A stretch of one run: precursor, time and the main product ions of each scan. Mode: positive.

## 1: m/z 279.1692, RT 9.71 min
261.197 8
233.206 20
205.084 9
166.082 100
149.058 8
120.114 8

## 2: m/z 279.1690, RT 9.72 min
261.237 8
233.188 20
205.010 10
166.118 100
149.028 9
120.111 9

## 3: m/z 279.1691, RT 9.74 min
261.200 8
233.210 18
205.011 8
166.082 100
149.057 7
120.103 8

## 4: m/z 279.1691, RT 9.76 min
261.175 8
233.160 19
205.005 11
166.111 100
149.013 8
120.088 8

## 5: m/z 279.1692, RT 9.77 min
261.200 9
233.190 20
205.049 10
166.085 100
149.038 9
120.128 8

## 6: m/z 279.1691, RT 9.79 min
261.199 8
233.217 19
205.022 11
166.075 100
149.040 9
120.138 8

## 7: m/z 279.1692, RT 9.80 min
261.223 8
233.199 21
205.053 12
166.106 100
149.051 10
120.122 7

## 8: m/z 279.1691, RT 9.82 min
261.204 9
233.192 20
205.038 13
166.113 100
149.029 10
120.112 7

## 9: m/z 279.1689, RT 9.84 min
261.215 9
233.181 19
205.037 14
166.098 100
149.067 12
120.102 6

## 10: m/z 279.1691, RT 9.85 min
262.145 3
261.204 9
233.166 18
205.003 17
201.121 4
166.059 100
149.021 16
120.118 5

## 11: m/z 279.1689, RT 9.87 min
261.159 12
247.160 3
233.193 20
205.037 24
201.068 4
166.080 100
149.058 21
120.135 5

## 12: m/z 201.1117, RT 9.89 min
185.118 7
183.116 100
173.114 5
169.073 9
155.068 5
147.167 8
129.076 79
111.127 28

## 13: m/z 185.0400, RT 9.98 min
167.023 48
139.075 100
125.075 11

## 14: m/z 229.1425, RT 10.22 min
212.091 3
211.119 100
202.155 4
197.093 8
193.125 12
187.156 4
147.037 52
141.129 4
129.103 39
111.082 8

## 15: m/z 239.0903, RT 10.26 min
221.073 81
193.075 59
179.072 100

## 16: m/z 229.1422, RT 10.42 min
212.199 6
211.141 100
201.109 5
197.184 6
193.131 14
187.172 5
147.092 48
141.100 4
129.102 41
111.131 9

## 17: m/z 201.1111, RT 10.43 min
183.070 100
173.061 7
169.026 5
159.173 7
147.058 10
129.062 92
111.023 29

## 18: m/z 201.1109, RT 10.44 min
183.065 100
173.124 7
169.136 5
157.160 3
155.091 3
147.097 8
129.077 88
111.087 27
101.091 4

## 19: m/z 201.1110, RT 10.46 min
183.084 100
173.046 6
170.936 4
169.086 6
159.064 5
147.076 8
145.162 5
129.062 92
111.064 29
100.990 5

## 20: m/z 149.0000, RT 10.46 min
131.146 6
121.042 100
117.113 27
105.064 3
93.092 5

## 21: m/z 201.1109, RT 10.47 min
183.098 100
169.092 5
159.167 4
147.070 6
129.088 86
111.082 27
101.116 3

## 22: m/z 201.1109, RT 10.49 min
183.089 100
173.137 6
169.043 8
159.207 5
155.085 4
147.042 5
145.166 4
129.014 87
111.059 33

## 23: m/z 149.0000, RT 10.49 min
131.084 4
121.038 100
116.999 22
107.083 11
93.102 4

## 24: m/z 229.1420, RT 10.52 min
212.266 4
211.149 100
201.096 4
197.134 9
193.092 10
187.081 8
147.054 48
141.161 6
129.103 38

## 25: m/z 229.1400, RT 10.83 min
212.112 6
211.135 100
201.155 6
198.992 4
197.164 11
193.112 16
187.164 6
185.150 4
173.219 4
171.087 3
147.050 47
141.108 4
129.036 33
111.147 6

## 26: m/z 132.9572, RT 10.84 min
105.095 100
101.032 48
93.121 5
91.082 3
88.963 59
87.100 5

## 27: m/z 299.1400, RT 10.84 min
284.165 28
282.161 15
281.240 11
272.289 9
271.206 100
257.181 17
256.177 7
255.209 16
254.200 16
253.169 5
240.174 22
239.159 16
238.175 7
226.135 11
225.116 6
212.107 6
211.141 6
198.103 6

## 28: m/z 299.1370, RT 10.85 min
284.179 28
282.191 16
281.222 11
272.192 11
271.199 100
257.203 18
256.195 8
255.192 17
254.171 16
253.198 6
240.165 22
239.173 17
238.144 8
227.159 6
226.159 12
225.136 6
212.149 7
198.125 6

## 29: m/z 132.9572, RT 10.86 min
105.064 100
101.021 48
91.057 6
88.974 60
88.117 4
87.107 9

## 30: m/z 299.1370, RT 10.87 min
284.204 29
282.188 15
281.238 11
272.207 12
271.215 100
257.207 19
256.179 7
255.228 17
254.180 17
253.185 7
240.188 24
239.179 17
238.170 6
227.136 6
226.166 13
225.130 7
212.161 8
198.105 6

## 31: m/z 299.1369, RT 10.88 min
284.186 25
282.210 17
281.224 11
272.238 11
271.235 100
257.234 18
256.177 7
255.224 18
254.233 17
253.230 6
240.195 20
239.189 18
238.212 6
226.155 13
225.143 7
212.165 7
211.149 6
198.150 6

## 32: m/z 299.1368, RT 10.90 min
284.197 28
282.192 16
281.227 11
272.225 13
271.198 100
257.192 18
256.176 8
255.214 19
254.184 15
253.169 6
240.179 20
239.207 20
238.153 7
226.134 13
225.128 6
212.135 7
211.138 6
198.102 6

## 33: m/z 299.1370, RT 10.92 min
284.202 27
282.217 16
281.239 13
272.220 10
271.253 100
257.205 18
256.189 7
255.228 17
254.197 17
253.215 6
240.196 22
239.179 17
238.177 7
227.171 6
226.153 13
225.172 6
212.145 6
198.096 6

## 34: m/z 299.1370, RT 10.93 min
284.177 26
282.190 17
281.195 12
272.200 12
271.213 100
257.191 17
256.194 7
255.192 18
254.188 15
253.185 6
240.171 22
239.164 18
238.152 6
227.123 6
226.159 12
225.104 7
212.171 7
198.083 5

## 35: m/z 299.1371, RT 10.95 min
284.188 28
282.208 16
281.246 13
272.216 14
271.208 100
257.189 17
256.216 7
255.203 16
254.208 14
253.214 6
240.164 21
239.170 17
238.173 7
227.150 6
226.146 13
225.137 6
212.185 6
198.093 5

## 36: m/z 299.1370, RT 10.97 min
284.212 30
282.224 18
281.234 15
272.185 12
271.224 100
257.228 16
256.254 8
255.233 16
254.215 16
253.213 6
240.206 20
239.195 19
238.201 7
226.176 11
225.184 6
212.171 8
211.169 6
198.132 6

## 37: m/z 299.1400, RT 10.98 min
284.192 27
282.195 16
281.265 15
272.218 12
271.228 100
257.221 17
256.237 7
255.239 17
254.214 16
253.224 6
240.177 20
239.170 17
238.185 7
227.189 6
226.163 11
225.137 6
212.176 7
198.198 7

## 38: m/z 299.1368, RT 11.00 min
284.170 26
282.197 16
281.240 15
272.185 8
271.176 100
257.200 16
256.188 7
255.208 16
254.174 16
253.164 6
240.155 19
239.153 17
238.168 8
226.146 12
225.100 6
212.129 7
211.116 5
198.066 5

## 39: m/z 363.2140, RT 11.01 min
345.310 65
327.283 100
315.185 8
309.284 63
299.268 6
297.226 25
291.216 17
285.258 8
281.219 16
279.251 8
269.287 13
267.242 29
263.243 6
251.192 7
249.229 9
241.198 10
223.125 7
121.101 12

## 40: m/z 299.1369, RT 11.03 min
284.203 28
282.210 17
281.265 23
272.236 15
271.242 100
257.219 19
256.210 8
255.234 20
254.219 16
253.225 8
240.208 24
239.181 20
238.214 7
227.165 6
226.155 14
225.165 10
212.165 8
198.117 6

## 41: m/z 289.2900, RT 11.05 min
271.311 7
107.096 7
106.136 100

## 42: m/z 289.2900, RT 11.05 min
257.106 4
120.135 10
107.115 100

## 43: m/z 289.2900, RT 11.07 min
271.335 12
107.103 9
106.120 100
102.125 4
88.120 30

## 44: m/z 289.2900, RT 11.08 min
107.087 8
106.140 100
102.138 11
89.112 3
88.114 34

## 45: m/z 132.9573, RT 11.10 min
105.096 100
100.994 48
93.078 6
91.093 5
88.950 63
88.054 4
87.011 7

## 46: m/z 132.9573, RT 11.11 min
105.110 100
100.995 51
93.111 4
88.991 65
87.082 6

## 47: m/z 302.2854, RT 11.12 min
285.254 73
284.353 6
228.269 8
220.199 4
219.120 4
207.173 4
202.150 36
201.137 100
183.158 21
176.120 3
173.159 12
158.152 4
155.100 5
150.079 4
141.131 5
132.114 46
131.166 6
104.093 15

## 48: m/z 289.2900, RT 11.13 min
227.269 7
107.134 100
103.143 8

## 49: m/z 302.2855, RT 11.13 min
285.245 57
246.287 16
228.249 9
202.151 39
201.157 100
183.184 20
176.161 4
173.137 12
159.126 3
158.164 5
155.163 5
150.086 3
141.123 3
132.134 46
131.164 9
115.042 3
104.094 15
103.112 4

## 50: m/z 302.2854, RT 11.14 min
285.261 41
246.293 18
228.239 8
220.185 4
219.235 4
202.147 42
201.145 100
183.151 24
176.120 6
173.146 11
158.157 8
155.114 5
150.108 4
132.117 61
131.118 14
104.112 20
103.069 6
90.119 4

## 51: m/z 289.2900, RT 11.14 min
271.331 28
107.125 7
106.135 100
102.133 17

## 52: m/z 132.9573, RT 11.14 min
105.044 100
101.019 64
93.120 4
91.081 7
88.988 72
88.106 6
87.095 7

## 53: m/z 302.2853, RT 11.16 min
285.287 35
246.300 17
228.280 10
220.246 4
202.182 41
201.168 100
183.190 24
176.171 8
173.166 14
158.177 11
150.102 7
141.111 3
132.148 79
131.132 18
115.099 4
104.122 28

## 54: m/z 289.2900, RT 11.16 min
271.342 52
107.117 9
106.117 100

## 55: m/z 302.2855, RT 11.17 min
285.234 35
246.292 20
228.249 11
220.237 5
202.159 39
201.182 100
183.159 20
176.160 10
173.163 11
159.145 4
158.132 12
155.160 4
150.109 7
141.103 5
132.124 79
131.136 20
104.112 28
103.102 12

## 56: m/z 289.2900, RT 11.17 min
271.328 57
244.305 13
107.131 11
106.123 100
102.127 19
89.102 4
88.125 40

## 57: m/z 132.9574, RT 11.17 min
105.092 100
101.000 67
88.951 85
88.115 5
87.012 9

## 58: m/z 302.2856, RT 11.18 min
285.287 31
246.289 20
228.233 9
220.167 5
219.128 3
202.155 43
201.167 100
183.159 21
176.161 8
173.172 11
158.181 12
150.092 7
141.120 4
132.119 84
131.104 20
115.133 4
104.109 27
103.122 10

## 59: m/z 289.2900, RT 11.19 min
279.701 29
275.118 16
272.254 69
267.326 37
261.254 31
259.823 37
257.148 55
247.231 17
231.092 24
229.244 21
215.263 83
213.267 21
210.753 21
207.232 21
202.243 100
184.186 18
175.196 35
118.085 88

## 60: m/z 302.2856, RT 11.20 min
285.263 29
246.267 18
228.279 11
220.189 6
219.192 4
202.171 41
201.164 100
183.177 25
176.166 10
173.156 15
159.210 4
158.168 12
155.102 5
150.116 8
132.139 87
131.130 20
104.098 32
103.109 11

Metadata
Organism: Homo sapiens
Instrument: LTQ Orbitrap Velos (Thermo Scientific)
Preparation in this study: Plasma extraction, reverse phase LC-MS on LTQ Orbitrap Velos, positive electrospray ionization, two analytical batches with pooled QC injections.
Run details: material: maternal plasma
Dataset: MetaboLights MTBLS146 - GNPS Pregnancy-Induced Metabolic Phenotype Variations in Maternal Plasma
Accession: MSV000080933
